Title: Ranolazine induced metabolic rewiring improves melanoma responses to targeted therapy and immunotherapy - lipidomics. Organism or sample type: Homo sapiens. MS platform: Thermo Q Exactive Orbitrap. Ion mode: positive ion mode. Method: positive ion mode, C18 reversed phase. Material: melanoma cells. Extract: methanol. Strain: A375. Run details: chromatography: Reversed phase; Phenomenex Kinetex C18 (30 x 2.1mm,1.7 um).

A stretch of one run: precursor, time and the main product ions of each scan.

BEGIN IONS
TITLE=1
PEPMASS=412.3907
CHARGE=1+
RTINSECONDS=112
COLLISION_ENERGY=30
371.136 22
88.113 18
62.984 15
59.061 100
END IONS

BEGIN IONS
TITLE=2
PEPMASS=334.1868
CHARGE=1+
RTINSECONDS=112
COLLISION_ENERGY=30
284.375 100
283.269 95
103.671 84
92.102 94
88.826 91
78.428 92
77.500 98
74.236 81
58.348 79
END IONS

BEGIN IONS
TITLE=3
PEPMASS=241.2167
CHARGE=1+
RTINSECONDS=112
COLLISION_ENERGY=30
224.776 13
215.751 12
207.897 13
158.013 17
140.002 20
134.997 25
116.986 45
98.976 100
92.104 26
71.005 12
END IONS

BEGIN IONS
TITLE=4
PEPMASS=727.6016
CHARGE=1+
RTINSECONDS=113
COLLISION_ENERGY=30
92.106 4
92.100 3
59.061 100
END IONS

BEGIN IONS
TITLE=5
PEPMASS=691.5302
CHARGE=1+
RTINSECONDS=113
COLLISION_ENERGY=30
691.529 100
453.295 5
92.104 15
59.061 10
END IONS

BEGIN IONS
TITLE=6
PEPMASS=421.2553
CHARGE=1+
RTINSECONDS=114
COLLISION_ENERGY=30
148.356 16
131.221 13
122.203 14
119.499 13
112.237 15
102.436 13
97.033 13
82.969 18
59.061 100
END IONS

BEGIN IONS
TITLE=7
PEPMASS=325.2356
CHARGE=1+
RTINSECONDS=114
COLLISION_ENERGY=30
173.878 87
103.430 97
102.424 97
95.087 80
92.102 100
82.842 89
76.239 78
74.662 80
62.599 80
54.884 76
END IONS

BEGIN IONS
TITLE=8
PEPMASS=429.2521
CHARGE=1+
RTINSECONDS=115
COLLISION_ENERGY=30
331.215 54
313.204 100
313.173 19
295.194 23
259.284 19
92.103 64
59.061 93
END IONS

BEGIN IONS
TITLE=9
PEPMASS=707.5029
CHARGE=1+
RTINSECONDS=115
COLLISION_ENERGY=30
496.654 100
167.495 83
144.674 88
141.803 97
120.828 85
100.887 97
85.751 81
56.788 90
55.382 83
END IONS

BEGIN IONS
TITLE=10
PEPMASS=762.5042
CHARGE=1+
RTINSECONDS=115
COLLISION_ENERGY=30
432.227 61
369.229 21
331.215 29
313.205 100
295.194 29
111.845 12
END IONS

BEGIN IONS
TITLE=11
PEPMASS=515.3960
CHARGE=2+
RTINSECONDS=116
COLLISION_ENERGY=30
387.242 11
350.759 9
350.258 100
313.273 5
313.205 13
231.143 34
223.049 10
112.028 14
92.102 5
85.102 6
END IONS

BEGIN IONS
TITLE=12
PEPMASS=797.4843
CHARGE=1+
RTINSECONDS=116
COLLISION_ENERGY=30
554.667 14
467.208 100
296.716 16
228.979 23
218.071 16
208.966 12
92.102 16
65.082 12
END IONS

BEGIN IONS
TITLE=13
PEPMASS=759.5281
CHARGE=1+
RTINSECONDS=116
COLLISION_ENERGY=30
728.137 23
726.469 21
661.002 23
429.253 40
331.214 22
313.206 100
295.195 22
167.838 21
92.105 38
59.061 26
END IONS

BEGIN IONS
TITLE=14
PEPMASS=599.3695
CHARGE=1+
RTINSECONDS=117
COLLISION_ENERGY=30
413.147 8
393.340 9
70.048 7
59.061 100
END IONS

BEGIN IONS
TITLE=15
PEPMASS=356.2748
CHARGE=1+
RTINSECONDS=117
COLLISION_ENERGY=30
334.227 29
235.786 26
92.103 100
86.034 27
END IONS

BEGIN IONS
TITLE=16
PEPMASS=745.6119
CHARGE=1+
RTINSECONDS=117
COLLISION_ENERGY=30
669.896 23
535.771 20
277.092 21
264.079 22
149.965 18
92.102 29
59.061 100
END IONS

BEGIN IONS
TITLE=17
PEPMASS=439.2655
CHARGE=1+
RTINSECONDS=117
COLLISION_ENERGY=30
288.929 15
283.093 12
225.249 14
142.096 12
92.105 22
92.100 15
59.061 100
END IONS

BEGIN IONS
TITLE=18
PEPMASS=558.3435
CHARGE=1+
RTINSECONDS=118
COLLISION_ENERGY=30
458.050 37
213.180 37
117.965 43
91.055 78
89.898 35
59.061 100
END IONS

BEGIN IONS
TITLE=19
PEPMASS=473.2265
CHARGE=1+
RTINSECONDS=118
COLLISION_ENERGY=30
413.272 18
352.375 10
264.128 11
175.046 30
142.948 91
121.908 10
121.070 11
100.976 11
92.103 37
59.061 100
END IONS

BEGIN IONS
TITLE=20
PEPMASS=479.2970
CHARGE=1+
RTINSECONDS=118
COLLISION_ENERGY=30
212.898 11
182.313 10
126.940 11
76.224 12
70.859 10
70.855 10
61.456 10
59.864 9
59.061 100
END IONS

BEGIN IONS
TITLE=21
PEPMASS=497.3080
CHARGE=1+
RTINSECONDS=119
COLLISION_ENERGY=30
359.393 9
227.178 11
209.942 8
92.103 23
91.974 9
71.961 7
59.061 100
54.939 8
52.031 8
END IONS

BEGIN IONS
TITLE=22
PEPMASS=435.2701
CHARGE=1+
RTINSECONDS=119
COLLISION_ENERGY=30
401.100 11
353.267 19
335.860 12
308.809 12
104.993 39
92.102 21
90.901 10
76.987 9
62.004 9
59.061 100
END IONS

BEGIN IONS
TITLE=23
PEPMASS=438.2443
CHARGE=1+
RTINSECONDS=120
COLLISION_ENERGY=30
115.957 19
107.967 100
59.061 39
56.986 15
END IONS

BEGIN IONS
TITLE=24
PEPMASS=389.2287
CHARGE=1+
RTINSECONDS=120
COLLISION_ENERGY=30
367.928 7
200.994 7
62.960 5
59.061 100
END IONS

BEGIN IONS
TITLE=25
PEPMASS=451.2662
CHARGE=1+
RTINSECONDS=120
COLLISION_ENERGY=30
384.916 18
173.127 14
161.904 14
106.932 19
97.995 14
96.954 16
92.104 32
59.061 100
END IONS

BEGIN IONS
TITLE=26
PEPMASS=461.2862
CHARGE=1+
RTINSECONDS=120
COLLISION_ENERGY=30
152.826 10
135.080 10
117.155 10
59.061 100
END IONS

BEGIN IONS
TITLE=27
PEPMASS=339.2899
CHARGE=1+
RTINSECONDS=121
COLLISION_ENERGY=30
339.289 81
147.119 44
113.049 43
109.102 85
95.086 97
92.106 51
92.101 65
83.086 100
81.071 50
69.071 73
END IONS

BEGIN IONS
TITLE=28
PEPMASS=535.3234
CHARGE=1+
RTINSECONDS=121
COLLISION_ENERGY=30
484.109 12
423.952 15
161.858 11
92.103 14
59.061 100
59.031 11
55.010 9
END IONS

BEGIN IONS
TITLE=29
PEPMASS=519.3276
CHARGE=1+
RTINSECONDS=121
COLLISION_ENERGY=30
408.124 15
267.975 14
265.315 13
59.061 100
END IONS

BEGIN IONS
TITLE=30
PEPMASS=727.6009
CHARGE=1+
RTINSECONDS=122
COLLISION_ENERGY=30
59.061 100
END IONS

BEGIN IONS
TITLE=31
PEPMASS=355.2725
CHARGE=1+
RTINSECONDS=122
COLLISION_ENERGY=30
355.273 100
103.076 16
92.106 18
92.101 21
62.095 11
END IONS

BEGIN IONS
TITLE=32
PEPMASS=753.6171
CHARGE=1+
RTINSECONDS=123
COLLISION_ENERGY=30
346.744 31
330.667 28
308.867 29
186.128 27
107.984 27
106.093 26
92.106 42
92.101 55
59.061 100
END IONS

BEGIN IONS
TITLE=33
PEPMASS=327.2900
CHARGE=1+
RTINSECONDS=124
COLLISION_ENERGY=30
327.289 96
208.108 32
113.856 35
98.985 100
95.086 53
92.101 47
85.102 42
81.071 33
71.086 65
57.071 59
END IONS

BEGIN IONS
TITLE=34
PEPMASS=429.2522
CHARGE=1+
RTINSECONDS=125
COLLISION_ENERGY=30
331.214 19
319.886 14
313.205 44
253.240 12
246.303 12
148.127 14
120.015 13
92.102 29
59.061 100
END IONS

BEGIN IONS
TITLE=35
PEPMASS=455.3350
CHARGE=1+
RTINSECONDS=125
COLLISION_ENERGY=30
455.334 100
420.383 12
96.014 11
92.106 23
59.061 70
END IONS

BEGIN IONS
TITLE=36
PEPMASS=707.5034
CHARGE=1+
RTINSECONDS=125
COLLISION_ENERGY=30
674.085 62
406.447 62
403.999 63
273.930 59
110.863 48
104.037 48
97.064 48
92.101 85
59.061 100
51.901 38
END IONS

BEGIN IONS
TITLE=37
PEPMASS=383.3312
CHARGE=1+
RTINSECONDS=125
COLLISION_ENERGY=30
383.331 100
294.697 20
263.875 18
248.725 22
95.086 24
92.107 19
92.102 42
84.109 20
81.070 21
59.061 24
END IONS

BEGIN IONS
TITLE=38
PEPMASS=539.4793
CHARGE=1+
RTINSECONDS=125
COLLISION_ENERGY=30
466.467 11
355.310 10
239.770 10
202.800 9
200.065 12
95.034 8
92.104 35
59.061 100
END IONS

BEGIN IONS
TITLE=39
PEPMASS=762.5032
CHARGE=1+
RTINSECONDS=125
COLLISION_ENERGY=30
524.949 41
482.700 35
432.222 48
354.887 32
331.216 54
313.205 100
241.218 31
196.990 36
185.816 36
92.101 49
END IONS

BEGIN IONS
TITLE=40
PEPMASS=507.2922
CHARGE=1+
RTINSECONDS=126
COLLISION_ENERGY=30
103.111 11
92.104 13
75.987 11
59.061 100
END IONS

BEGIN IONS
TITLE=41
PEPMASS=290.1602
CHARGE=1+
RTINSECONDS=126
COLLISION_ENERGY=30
205.988 39
169.086 100
110.964 39
84.979 38
END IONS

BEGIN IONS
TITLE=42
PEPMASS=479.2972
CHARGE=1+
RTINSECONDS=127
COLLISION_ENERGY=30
476.127 10
454.117 11
324.792 10
282.067 11
130.849 9
99.963 10
92.104 19
66.978 8
59.061 100
51.007 9
END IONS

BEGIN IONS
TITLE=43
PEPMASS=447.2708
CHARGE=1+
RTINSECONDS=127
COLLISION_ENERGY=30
380.214 14
329.671 10
63.040 10
59.061 100
END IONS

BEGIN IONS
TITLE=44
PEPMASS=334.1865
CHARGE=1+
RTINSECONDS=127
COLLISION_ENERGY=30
184.454 88
180.582 89
177.555 100
150.089 84
95.836 96
93.947 90
81.071 86
END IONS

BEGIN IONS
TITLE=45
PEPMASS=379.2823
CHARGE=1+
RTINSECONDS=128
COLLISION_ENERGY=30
379.281 100
232.078 33
134.177 29
94.096 30
92.106 34
92.101 44
59.061 91
END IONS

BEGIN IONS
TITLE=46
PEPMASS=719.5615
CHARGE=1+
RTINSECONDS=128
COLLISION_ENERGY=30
719.566 100
650.852 12
389.261 13
92.107 20
92.102 41
END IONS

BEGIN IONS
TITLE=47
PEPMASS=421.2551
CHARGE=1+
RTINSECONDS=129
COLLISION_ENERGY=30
272.352 13
193.651 10
106.079 10
72.191 9
59.061 100
51.716 9
END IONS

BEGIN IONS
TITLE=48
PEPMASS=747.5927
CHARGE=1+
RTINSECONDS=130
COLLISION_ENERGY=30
747.593 100
633.434 4
481.331 6
407.293 3
285.983 3
92.101 4
83.066 5
65.006 4
59.061 6
END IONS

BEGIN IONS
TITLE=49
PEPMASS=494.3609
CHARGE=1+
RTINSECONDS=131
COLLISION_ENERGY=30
494.359 16
476.347 9
468.970 8
340.357 32
322.347 100
155.011 10
92.102 10
59.061 19
54.899 6
END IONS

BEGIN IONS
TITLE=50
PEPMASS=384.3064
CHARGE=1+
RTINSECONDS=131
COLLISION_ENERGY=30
300.989 37
190.162 34
92.103 100
84.091 33
END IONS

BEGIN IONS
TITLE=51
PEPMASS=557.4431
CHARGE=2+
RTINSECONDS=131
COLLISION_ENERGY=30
916.984 8
415.278 9
378.789 10
378.290 100
341.306 9
341.237 17
245.158 38
223.048 8
112.029 12
92.104 25
END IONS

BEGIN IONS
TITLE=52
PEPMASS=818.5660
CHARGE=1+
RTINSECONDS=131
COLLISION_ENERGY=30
774.811 19
460.259 66
460.197 20
432.847 18
375.321 18
341.235 100
323.223 23
190.985 20
167.086 18
92.101 45
END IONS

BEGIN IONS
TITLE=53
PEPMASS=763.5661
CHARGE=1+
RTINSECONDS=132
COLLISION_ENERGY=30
479.097 100
358.194 89
64.921 83
58.026 70
END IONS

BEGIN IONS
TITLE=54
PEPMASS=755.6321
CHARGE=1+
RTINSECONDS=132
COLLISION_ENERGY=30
647.955 12
567.625 10
312.945 9
185.151 10
112.936 11
92.106 9
92.101 17
59.061 100
END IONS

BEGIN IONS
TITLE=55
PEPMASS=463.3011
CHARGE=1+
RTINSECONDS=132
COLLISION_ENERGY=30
337.901 17
247.935 15
166.888 16
104.993 57
92.106 21
92.101 24
59.061 100
END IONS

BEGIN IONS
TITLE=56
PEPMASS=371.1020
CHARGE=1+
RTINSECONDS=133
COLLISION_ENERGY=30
360.442 42
291.338 38
285.011 95
196.253 36
129.055 60
101.060 53
91.058 100
73.048 60
68.916 38
59.061 73
END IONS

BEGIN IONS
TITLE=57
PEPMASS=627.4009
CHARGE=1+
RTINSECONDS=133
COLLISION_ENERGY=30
547.870 5
488.452 4
349.743 4
98.092 4
59.061 100
END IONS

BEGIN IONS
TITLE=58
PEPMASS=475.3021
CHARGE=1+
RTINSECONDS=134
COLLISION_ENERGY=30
428.365 11
390.187 13
262.833 10
131.962 9
59.920 8
59.061 100
55.924 8
END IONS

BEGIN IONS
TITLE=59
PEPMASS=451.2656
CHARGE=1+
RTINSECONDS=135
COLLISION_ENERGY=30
315.131 14
205.893 13
126.912 12
59.061 100
END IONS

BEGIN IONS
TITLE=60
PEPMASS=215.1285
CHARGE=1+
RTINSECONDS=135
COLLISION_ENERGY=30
215.125 100
195.037 40
123.081 88
97.065 57
95.086 43
94.936 32
92.102 33
END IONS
